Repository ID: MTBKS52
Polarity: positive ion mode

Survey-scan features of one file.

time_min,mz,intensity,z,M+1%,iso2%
4.87,827.130,4.1e1,-,-,-
4.87,798.164,3.3e1,-,-,-
4.87,914.133,1.6e1,-,-,-
4.87,1209.728,1.0e1,-,-,-
4.88,793.195,4.5e1,-,-,-
4.88,648.097,2.9e1,-,-,-
4.88,778.070,1.3e1,-,-,-
4.88,785.727,9.1e0,-,-,-
4.90,830.127,9.4e0,-,-,-
4.90,594.278,9.1e0,-,-,-
4.90,624.281,2.2e1,-,-,-
4.91,301.076,4.7e1,-,-,-
4.91,463.130,4.0e1,-,-,-
4.91,201.010,2.3e1,-,-,-
4.91,641.195,1.4e1,-,-,-
4.92,851.256,2.8e1,-,-,-
4.93,102.094,3.1e1,-,-,-
4.93,112.967,1.1e1,-,-,-
4.94,142.970,1.6e1,-,-,-
4.94,111.986,1.2e1,-,-,-
4.94,794.173,1.2e1,-,-,-
4.95,517.173,1.2e1,-,-,-
4.96,273.171,1.2e1,-,-,-
4.96,128.957,4.2e1,-,-,-
4.96,100.511,1.2e1,-,-,-
4.96,757.208,7.4e0,-,-,-
4.97,155.000,3.4e1,-,-,-
4.99,596.160,1.6e1,-,-,-
4.99,159.971,7.1e0,-,-,-
5.01,373.133,7.1e0,-,-,-
5.01,594.267,5.0e1,-,-,-
5.01,201.013,2.6e1,-,-,-
5.02,734.123,1.4e1,-,-,-
5.03,201.009,2.6e1,-,-,-
5.03,642.192,2.6e1,-,-,-
5.03,493.139,2.0e1,-,-,-
5.03,145.965,7.7e0,-,-,-
5.04,739.124,1.1e1,-,-,-
5.05,130.970,4.6e1,-,-,-
5.05,111.991,2.2e1,-,-,-
